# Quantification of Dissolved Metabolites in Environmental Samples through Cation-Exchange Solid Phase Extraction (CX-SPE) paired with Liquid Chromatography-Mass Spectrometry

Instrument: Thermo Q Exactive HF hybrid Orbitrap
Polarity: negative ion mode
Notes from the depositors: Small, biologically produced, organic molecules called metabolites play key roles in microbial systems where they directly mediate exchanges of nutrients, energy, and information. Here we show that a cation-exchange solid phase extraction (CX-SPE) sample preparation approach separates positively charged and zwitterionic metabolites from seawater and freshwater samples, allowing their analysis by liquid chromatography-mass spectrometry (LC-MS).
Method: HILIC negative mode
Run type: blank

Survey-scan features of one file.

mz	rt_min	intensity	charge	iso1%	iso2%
287.093	1.58	1.3e5	-	-	-
247.062	1.58	1.3e5	-	-	-
227.093	1.58	1.2e5	-	-	-
241.124	1.58	1.1e5	-	-	-
307.099	1.58	9.4e4	-	-	-
238.036	1.58	8.2e4	-	-	-
275.166	1.58	8.2e4	-	-	-
331.156	1.58	7.2e4	-	-	-
336.328	1.59	3.3e5	1	30	-
261.114	1.59	3.0e5	-	-	-
231.103	1.59	2.8e5	-	-	-
251.072	1.59	2.6e5	-	-	-
212.878	1.59	2.4e5	-	-	-
61.017	1.59	2.3e5	-	-	-
233.082	1.59	2.1e5	-	-	-
271.098	1.59	1.8e5	-	-	-
289.145	1.59	1.8e5	-	-	-
261.078	1.59	1.6e5	-	-	-
189.030	1.59	1.5e5	-	-	-
249.114	1.59	1.5e5	-	-	-
235.098	1.59	1.4e5	-	-	-
135.035	1.59	1.4e5	-	-	-
183.139	1.59	1.4e5	-	-	-
239.141	1.59	1.4e5	-	-	-
231.066	1.59	1.3e5	-	-	-
212.238	1.59	1.2e5	-	-	-
317.140	1.59	1.2e5	-	-	-
263.166	1.59	1.1e5	-	-	-
248.024	1.59	1.1e5	-	-	-
240.052	1.59	1.1e5	-	-	-
91.980	1.59	1.0e5	-	-	-
61.036	1.59	9.7e4	-	-	-
152.035	1.59	9.6e4	-	-	-
233.119	1.61	2.9e5	-	-	-
116.934	1.61	2.8e5	-	-	-
211.277	1.61	2.4e5	-	-	-
245.082	1.61	2.0e5	-	-	-
211.134	1.61	2.0e5	-	-	-
263.093	1.61	1.8e5	-	-	-
63.961	1.61	1.2e5	-	-	-
201.092	1.61	1.0e5	-	-	-
211.067	1.61	9.0e4	-	-	-
217.051	1.61	8.9e4	-	-	-
282.098	1.61	8.8e4	-	-	-
203.108	1.62	3.3e5	-	-	-
202.051	1.62	3.1e5	-	-	-
203.071	1.62	2.9e5	-	-	-
199.134	1.62	2.8e5	-	-	-
283.639	1.62	2.6e5	-	-	-
148.113	1.62	2.5e5	-	-	-
301.018	1.62	1.9e5	-	-	-
129.989	1.62	1.8e5	-	-	-
269.119	1.62	1.7e5	-	-	-
223.076	1.62	1.7e5	-	-	-
210.005	1.62	1.4e5	-	-	-
121.065	1.62	1.4e5	-	-	-
260.130	1.62	9.2e4	-	-	-
229.087	1.64	2.9e5	-	-	-
238.109	1.64	2.5e5	-	-	-
189.092	1.64	2.4e5	-	-	-
283.629	1.64	1.8e5	-	-	-
241.087	1.64	1.8e5	-	-	-
179.071	1.64	1.8e5	-	-	-
223.113	1.64	1.5e5	-	-	-
257.085	1.64	1.4e5	-	-	-
84.008	1.64	1.3e5	-	-	-
146.097	1.64	1.1e5	-	-	-
215.081	1.64	7.6e4	-	-	-
197.118	1.64	7.5e4	-	-	-
173.035	1.65	2.9e5	-	-	-
314.068	1.65	2.8e5	-	-	-
243.070	1.65	2.7e5	-	-	-
227.002	1.65	2.2e5	-	-	-
159.102	1.65	2.1e5	-	-	-
205.051	1.65	1.8e5	-	-	-
235.122	1.65	1.4e5	-	-	-
223.098	1.65	9.3e4	-	-	-
265.088	1.65	8.7e4	-	-	-
156.066	1.65	7.1e4	-	-	-
61.007	1.65	7.0e4	-	-	-
219.102	1.67	2.9e5	-	-	-
108.021	1.67	2.3e5	-	-	-
137.011	1.67	2.0e5	-	-	-
169.123	1.67	1.6e5	-	-	-
207.103	1.67	1.6e5	-	-	-
249.077	1.67	1.4e5	-	-	-
161.035	1.67	1.3e5	-	-	-
187.076	1.67	1.1e5	-	-	-
235.134	1.67	1.0e5	-	-	-
198.059	1.69	2.8e5	-	-	-
122.035	1.69	2.4e5	-	-	-
198.019	1.69	1.8e5	-	-	-
122.024	1.69	1.1e5	-	-	-
139.076	1.69	8.0e4	-	-	-
123.019	1.69	6.8e4	-	-	-
61.116	1.70	3.2e5	-	-	-
93.008	1.70	2.2e5	-	-	-
114.019	1.70	1.5e5	-	-	-
287.003	1.70	1.3e5	-	-	-
167.107	1.70	1.1e5	-	-	-
283.098	1.70	6.4e4	-	-	-
175.076	1.72	2.9e5	-	-	-
111.055	1.72	2.7e5	-	-	-
108.056	1.72	2.7e5	-	-	-
96.056	1.72	2.5e5	-	-	-
162.078	1.72	2.4e5	-	-	-
121.040	1.72	2.3e5	-	-	-
149.046	1.72	2.3e5	-	-	-
134.072	1.72	2.0e5	-	-	-
161.083	1.72	1.9e5	-	-	-
174.078	1.72	1.7e5	-	-	-
67.029	1.72	1.6e5	-	-	-
214.145	1.72	1.2e5	-	-	-
84.019	1.72	1.1e5	-	-	-
203.094	1.72	9.5e4	-	-	-
340.066	1.72	9.2e4	-	-	-
135.031	1.72	9.1e4	-	-	-
164.082	1.72	8.7e4	-	-	-
238.018	1.72	8.6e4	-	-	-
277.109	1.72	8.4e4	-	-	-
164.046	1.72	7.6e4	-	-	-
127.051	1.72	7.3e4	-	-	-
239.067	1.72	7.1e4	-	-	-
152.046	1.72	6.6e4	-	-	-
218.105	1.72	6.1e4	-	-	-
248.093	1.72	5.2e4	-	-	-
175.062	1.73	3.5e5	-	-	-
146.072	1.73	3.3e5	-	-	-
198.079	1.73	3.2e5	-	-	-
107.024	1.73	3.2e5	-	-	-
162.067	1.73	3.0e5	-	-	-
172.062	1.73	3.0e5	-	-	-
173.083	1.73	3.0e5	-	-	-
119.061	1.73	2.6e5	-	-	-
135.067	1.73	2.5e5	-	-	-
116.024	1.73	2.5e5	-	-	-
187.062	1.73	2.1e5	-	-	-
164.035	1.73	2.1e5	-	-	-
225.089	1.73	2.0e5	-	-	-
89.014	1.73	2.0e5	-	-	-
244.029	1.73	2.0e5	-	-	-
161.046	1.73	1.9e5	-	-	-
183.067	1.73	1.8e5	-	-	-
200.094	1.73	1.8e5	-	-	-
197.028	1.73	1.7e5	-	-	-
216.089	1.73	1.7e5	-	-	-
173.046	1.73	1.7e5	-	-	-
190.073	1.73	1.7e5	-	-	-
156.056	1.73	1.7e5	-	-	-
160.051	1.73	1.7e5	-	-	-
146.035	1.73	1.6e5	-	-	-
202.074	1.73	1.6e5	-	-	-
191.094	1.73	1.5e5	-	-	-
158.072	1.73	1.5e5	-	-	-
160.062	1.73	1.5e5	-	-	-
158.047	1.73	1.5e5	-	-	-
135.056	1.73	1.4e5	-	-	-
119.024	1.73	1.2e5	-	-	-
188.093	1.73	1.2e5	-	-	-
133.040	1.73	1.2e5	-	-	-
188.057	1.73	1.1e5	-	-	-
239.106	1.73	1.1e5	-	-	-
197.082	1.73	1.0e5	-	-	-
142.040	1.73	9.9e4	-	-	-
155.036	1.73	9.3e4	-	-	-
165.078	1.73	9.0e4	-	-	-
228.089	1.73	8.9e4	-	-	-
95.060	1.73	8.5e4	-	-	-
199.076	1.73	7.1e4	-	-	-
268.988	1.73	7.0e4	-	-	-
84.044	1.73	6.7e4	-	-	-
201.055	1.73	5.9e4	-	-	-
151.062	1.73	5.9e4	-	-	-
139.051	1.73	5.6e4	-	-	-
345.044	1.73	5.1e4	-	-	-
155.107	1.75	2.4e5	-	-	-
189.055	1.75	1.5e5	-	-	-
231.992	1.75	1.4e5	-	-	-
147.081	1.75	1.1e5	-	-	-
161.097	1.75	9.4e4	-	-	-
227.227	1.75	9.1e4	-	-	-
209.119	1.75	8.2e4	-	-	-
261.078	1.75	6.1e4	-	-	-
201.113	1.76	1.3e5	-	-	-
167.034	1.76	9.7e4	-	-	-
263.129	1.76	8.4e4	-	-	-
153.091	1.76	8.3e4	-	-	-
304.120	1.76	7.4e4	-	-	-
168.103	1.78	2.3e5	-	-	-
164.071	1.78	1.7e5	-	-	-
112.998	1.78	1.5e5	-	-	-
109.051	1.78	1.3e5	-	-	-
147.019	1.78	7.6e4	-	-	-
192.103	1.78	5.8e4	-	-	-
215.002	1.79	3.2e5	-	-	-
153.001	1.79	8.2e4	-	-	-
215.035	1.79	5.6e4	-	-	-
269.104	1.79	5.1e4	-	-	-
236.093	1.79	4.7e4	-	-	-
61.010	1.79	4.5e4	-	-	-
